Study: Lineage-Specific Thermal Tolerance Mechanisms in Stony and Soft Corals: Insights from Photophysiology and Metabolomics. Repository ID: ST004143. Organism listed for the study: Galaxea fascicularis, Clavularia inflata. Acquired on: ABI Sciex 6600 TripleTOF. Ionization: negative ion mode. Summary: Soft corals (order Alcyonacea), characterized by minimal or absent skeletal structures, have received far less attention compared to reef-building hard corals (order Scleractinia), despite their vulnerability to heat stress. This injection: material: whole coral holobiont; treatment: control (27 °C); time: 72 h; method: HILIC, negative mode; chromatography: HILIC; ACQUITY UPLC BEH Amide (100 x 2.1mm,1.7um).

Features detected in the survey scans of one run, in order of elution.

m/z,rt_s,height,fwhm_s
485.1381,12,2.7e3,2
289.0855,14,9.2e3,2
99.9255,14,1.5e4,24
409.1074,18,9.5e3,3
213.0557,21,1.2e4,3
283.2636,21,2.6e4,24
413.8913,21,1.0e4,3
414.8901,21,8.7e3,3
412.8926,21,6.1e3,3
415.8891,21,5.8e3,3
366.9616,22,2.5e3,2
664.0655,22,2.8e4,3
414.1000,22,8.0e3,3
435.0417,22,7.1e3,3
437.0405,22,6.9e3,3
782.8442,22,5.7e3,3
803.0668,22,5.3e3,3
768.8443,22,4.4e3,3
254.1081,22,4.1e3,2
577.2431,22,4.0e3,3
199.0176,22,2.7e3,3
692.1220,23,2.9e4,3
587.3995,23,2.6e4,3
235.0722,23,2.6e4,3
283.0411,23,2.6e4,3
861.6520,23,2.2e4,2
845.6441,23,2.2e4,3
407.1157,23,2.2e4,3
207.0693,23,2.1e4,4
517.3557,23,2.1e4,2
459.2918,23,2.1e4,3
801.6254,23,2.1e4,3
817.6208,23,2.0e4,3
773.5963,23,1.7e4,3
889.6749,23,1.5e4,2
98.9491,23,1.5e4,3
599.4330,23,1.5e4,2
393.1006,23,1.3e4,3
389.0695,23,1.2e4,3
543.3713,23,1.2e4,2
225.0332,23,1.1e4,3
559.4011,23,1.1e4,2
569.3855,23,8.9e3,3
829.6545,23,8.2e3,3
489.2747,23,7.8e3,3
887.6639,23,7.8e3,2
282.0447,23,7.0e3,3
151.0396,23,6.8e3,3
479.3535,23,6.5e3,3
493.3696,23,6.2e3,2
517.7208,23,5.9e3,3
545.6622,23,5.9e3,3
491.3389,23,5.6e3,3
1054.5189,23,5.4e3,10
766.8473,23,5.0e3,3
234.9829,23,4.8e3,2
849.6389,23,4.1e3,3
625.4451,23,4.0e3,4
432.9600,23,3.8e3,2
316.0935,23,3.7e3,3
764.8460,23,3.5e3,3
148.9520,23,3.4e3,3
701.4597,23,3.0e3,4
691.5153,24,1.7e4,3
683.4545,24,1.6e4,3
847.6447,24,1.5e4,3
833.6314,24,1.4e4,3
689.4996,24,1.1e4,3
612.3992,24,7.9e3,3
703.4813,24,6.5e3,4
735.5400,24,5.5e3,3
307.1928,24,3.6e3,3
705.4959,24,2.7e4,4
218.0458,24,7.2e3,4
365.2364,24,5.9e3,4
643.1523,24,3.1e3,3
291.1621,24,2.6e3,3
655.4307,25,1.8e4,4
631.4350,25,1.5e4,3
465.3023,25,1.5e4,4
649.4372,25,1.1e4,3
279.1629,25,8.4e3,3
669.4516,25,7.5e3,5
178.8798,25,7.4e3,4
263.1314,25,7.2e3,4
559.3324,25,7.2e3,3
264.3109,25,7.0e3,6
325.1290,25,6.5e3,3
873.5920,25,5.0e3,3
531.3002,25,5.0e3,3
477.3017,25,4.4e3,3
365.0726,25,4.3e3,3
180.8776,25,4.3e3,4
685.4546,25,2.5e3,6
693.3509,25,2.5e3,4
641.4218,26,3.3e4,4
627.4050,26,2.7e4,4
639.4100,26,2.3e4,2
665.4248,26,2.2e4,4
381.2307,26,2.1e4,4
237.1159,26,1.5e4,4
479.2834,26,1.4e4,4
751.5362,26,1.4e4,4
721.4909,26,1.2e4,3
157.9004,26,1.1e4,4
899.4336,26,7.5e3,5
235.1003,26,7.5e3,4
749.5196,26,7.2e3,3
897.4199,26,6.4e3,3
859.5748,26,6.1e3,3
845.5620,26,5.5e3,3
247.1002,26,4.1e3,4
251.1321,26,3.1e3,4
335.1881,26,3.0e3,4
603.4073,26,2.2e4,4
613.3904,26,2.1e4,3
625.3914,26,1.8e4,3
767.5308,26,1.5e4,3
638.3964,26,1.2e4,2
242.8544,26,1.1e4,4
307.1568,26,1.1e4,4
425.2563,26,1.0e4,4
487.1981,26,9.1e3,4
537.3593,26,8.5e3,3
629.4151,26,8.4e3,4
871.4005,26,6.0e3,4
683.3997,26,5.2e3,2
599.3751,26,4.8e3,3
831.5467,26,4.3e3,3
765.5147,26,4.0e3,4
349.8733,26,3.1e3,3
895.3983,26,2.7e3,3
444.6412,26,2.6e3,4
679.3340,26,2.3e3,3
209.0846,27,2.5e4,4
667.4375,27,1.4e4,4
739.5000,27,1.2e4,2
311.7832,27,1.1e4,4
313.0935,27,4.6e3,3
670.4557,27,2.8e3,4
271.8428,27,2.5e3,2
177.0661,27,2.8e4,4
417.2085,27,2.4e4,3
380.7123,27,1.8e4,4
279.1264,27,1.6e4,4
285.0645,27,1.5e4,5
469.2815,27,1.3e4,3
226.8297,27,1.1e4,5
333.0645,27,1.0e4,5
681.4205,27,5.0e3,4
195.0686,27,4.6e3,4
549.3609,27,4.6e3,4
425.1084,27,4.6e3,4
338.1258,27,4.6e3,4
471.9417,27,4.4e3,4
811.5559,27,4.2e3,3
348.8974,27,4.0e3,7
407.1002,27,3.9e3,4
601.3892,27,3.7e3,4
459.8066,27,2.5e3,2
319.0484,28,3.0e4,5
441.2498,28,3.0e4,3
555.4060,28,2.2e4,3
585.4518,28,1.9e4,3
481.2975,28,1.8e4,3
513.3068,28,1.6e4,2
199.8807,28,1.1e4,7
296.2123,28,6.7e3,3
221.0841,28,6.7e3,3
495.2769,28,5.9e3,6
411.0930,28,5.6e3,2
421.1531,28,4.7e3,2
280.2540,28,4.6e3,3
493.2969,28,4.2e3,6
493.0080,28,3.2e3,2
585.3632,28,2.8e3,2
453.2495,29,8.0e3,3
276.0861,29,4.6e3,3
319.9412,29,4.4e3,3
315.0019,29,3.3e3,4
277.1095,29,2.7e3,3
497.2925,29,1.4e4,3
485.2768,29,1.4e4,3
335.1674,29,1.3e4,2
438.8055,29,9.8e3,4
236.0956,29,8.0e3,3
657.4157,29,7.8e3,4
383.1368,29,7.7e3,5
745.5421,29,6.3e3,4
425.2193,29,5.8e3,3
240.0324,29,5.1e3,2
509.2903,29,3.3e3,3
321.1517,30,2.3e4,3
214.9347,30,9.1e3,3
216.9314,30,8.9e3,3
327.0757,30,6.4e3,3
288.0975,30,4.5e3,4
440.8042,30,3.9e3,4
159.9704,31,2.6e4,3
239.0950,31,2.1e4,4
727.4744,31,1.7e4,5
706.4944,31,1.7e4,5
357.1216,31,1.6e4,3
505.2082,31,1.4e4,5
437.1457,31,1.3e4,3
713.5192,31,5.2e3,3
263.0222,31,3.3e4,5
375.1382,31,3.0e4,3
619.4033,31,2.7e4,3
255.1754,31,2.1e4,3
708.4871,31,2.0e4,3
603.4101,31,1.9e4,3
723.5223,31,1.8e4,3
346.7726,31,1.4e4,5
583.4332,31,1.2e4,3
573.4169,31,1.2e4,3
553.2649,31,1.0e4,3
221.0117,31,9.9e3,5
223.0641,31,9.5e3,2
305.1060,31,9.4e3,3
114.9356,31,9.2e3,7
157.1231,31,9.0e3,3
223.0285,31,8.9e3,4
196.9748,31,8.9e3,5
99.9254,31,8.2e3,5
340.1649,31,8.1e3,4
250.1443,31,8.0e3,3
245.0119,31,7.2e3,4
192.0296,31,6.0e3,4
232.9943,31,5.8e3,6
233.1538,31,5.6e3,4
521.3823,32,3.2e4,3
829.5959,32,3.0e4,5
316.1911,32,2.3e4,2
795.5937,32,2.0e4,4
651.5144,32,1.8e4,3
746.5131,32,1.4e4,3
1077.5397,32,1.3e4,3
100.9335,32,1.2e4,4
96.9601,32,1.0e4,4
332.1715,33,3.2e4,3
65.9987,33,2.6e4,3
408.1393,33,2.4e4,3
161.0709,33,2.2e4,4
948.5089,34,3.0e4,3
682.4705,34,2.9e4,4
718.5227,34,2.8e4,4
205.1227,34,2.3e4,3
299.1336,34,2.2e4,4
180.0315,34,1.9e4,3
797.6052,34,1.9e4,3
521.2022,34,1.5e4,5
655.4342,34,1.5e4,5
320.1504,35,3.3e4,4
284.9922,35,3.0e4,4
315.0756,35,2.9e4,4
680.4542,35,2.7e4,4
684.4846,35,2.4e4,5
569.2614,35,1.7e4,3
282.0286,35,1.6e4,3
812.5880,35,1.6e4,5
545.2051,35,1.1e4,5
293.0325,35,2.7e4,4
537.1968,35,2.0e4,3
223.1335,35,1.6e4,3
643.4382,35,1.5e4,3
110.9756,35,1.4e4,3
635.4430,36,2.9e4,5
254.4275,36,2.8e4,3
716.5186,36,1.4e4,3
295.2267,37,2.9e4,3
806.5672,37,2.7e4,7
247.1336,38,3.1e4,3
221.1172,38,3.0e4,3
219.1022,38,2.3e4,3
671.5116,40,3.0e4,3
882.6518,40,1.8e4,4
780.5208,40,1.6e4,4
880.6306,40,1.4e4,3
623.3417,40,1.1e4,3
795.5599,40,7.5e3,3
838.5688,40,3.1e4,5
957.5573,40,3.0e4,6
790.5487,40,2.8e4,6
738.5117,40,2.7e4,4
681.4842,40,2.6e4,4
776.5602,40,2.5e4,4
754.5713,40,2.4e4,6
810.5700,40,2.2e4,5
707.4993,40,2.0e4,3
792.5616,40,1.8e4,3
709.5149,40,1.5e4,3
797.5430,40,1.5e4,3
809.6261,40,1.4e4,5
783.5383,40,1.4e4,2
551.3405,40,1.4e4,5
762.5247,40,1.3e4,5
763.5328,40,1.3e4,4
1017.5766,40,1.3e4,5
896.6327,40,1.3e4,5
679.4695,40,1.2e4,3
597.3260,40,1.2e4,5
785.5499,40,1.2e4,3
884.6072,40,1.2e4,3
836.5769,40,1.1e4,4
735.5243,40,1.1e4,3
822.5648,40,1.1e4,3
563.3196,40,9.9e3,3
278.2479,40,8.6e3,3
894.6186,40,7.7e3,3
741.5068,40,7.3e3,3
911.5636,40,7.0e3,4
886.6163,40,7.0e3,5
711.4577,40,6.6e3,3
758.4975,40,6.6e3,3
892.6035,40,6.6e3,3
661.3529,40,5.7e3,3
706.4870,40,5.5e3,5
594.5096,40,5.4e3,3
336.0855,40,4.2e3,9
607.1819,40,4.0e3,3
929.5269,40,3.5e3,6
696.4650,40,3.5e3,3
838.5634,41,2.4e4,5
788.5346,41,2.0e4,4
931.5416,41,2.0e4,5
796.6257,41,2.0e4,5
491.3203,41,1.9e4,5
489.3049,41,1.8e4,7
712.5344,41,1.8e4,6
951.5484,41,1.6e4,6
253.0934,41,1.6e4,7
909.5444,41,1.3e4,4
549.3258,41,1.3e4,5
807.5713,41,1.3e4,5
629.3465,41,1.0e4,5
775.5353,41,9.8e3,5
795.6085,41,8.7e3,3
873.6351,41,8.5e3,5
534.4866,41,8.4e3,5
955.5419,41,7.6e3,5
538.3084,41,6.2e3,6
876.6214,41,5.7e3,3
885.6251,41,5.2e3,3
705.4817,41,4.6e3,4
890.5962,41,4.4e3,3
899.6177,41,4.3e3,3
938.6478,41,3.8e3,5
219.1750,41,3.6e3,7
390.2934,41,3.6e3,5
664.4564,41,3.2e3,3
910.6150,42,1.2e4,4
485.2743,42,1.1e4,7
588.4975,42,8.2e3,5
936.6492,42,6.9e3,4
341.1692,42,6.8e3,5
327.1631,42,6.3e3,7
273.0279,42,5.6e3,5
144.0417,42,5.5e3,9
463.2905,42,5.5e3,6
600.3011,42,4.4e3,6
119.0167,42,3.0e3,4
83.0135,42,2.5e3,5
220.8768,42,2.4e4,3
630.4393,42,2.2e4,3
171.0118,42,1.4e4,4
786.5595,42,8.4e3,6
274.0379,42,7.5e3,7
545.2924,42,6.4e3,3
991.5599,42,6.3e3,5
487.2881,42,6.3e3,6
656.4575,42,4.9e3,5
597.4824,42,4.0e3,5
355.1566,42,3.6e3,3
173.0090,42,3.1e3,6
254.9636,42,2.8e3,4
1099.8432,42,2.7e3,5
93.0346,43,2.0e4,4
76.9701,43,2.0e4,7
97.0293,43,1.9e4,8
113.0243,43,1.5e4,8
634.4398,43,1.1e4,3
125.0244,43,1.0e4,8
138.0232,43,7.8e3,3
464.3606,43,7.4e3,5
714.5414,43,6.6e3,5
115.0399,43,6.0e3,7
94.9807,43,5.9e3,6
465.3712,43,5.6e3,5
71.0139,43,5.1e3,7
126.9045,43,4.7e3,3
621.2710,43,4.6e3,7
1020.5502,43,3.9e3,5
153.0188,43,3.9e3,6
526.2824,43,3.5e3,7
436.3283,43,3.5e3,3
129.0186,43,2.5e3,3
185.0451,44,1.2e4,7
686.5034,44,1.0e4,4
653.4640,44,9.6e3,3
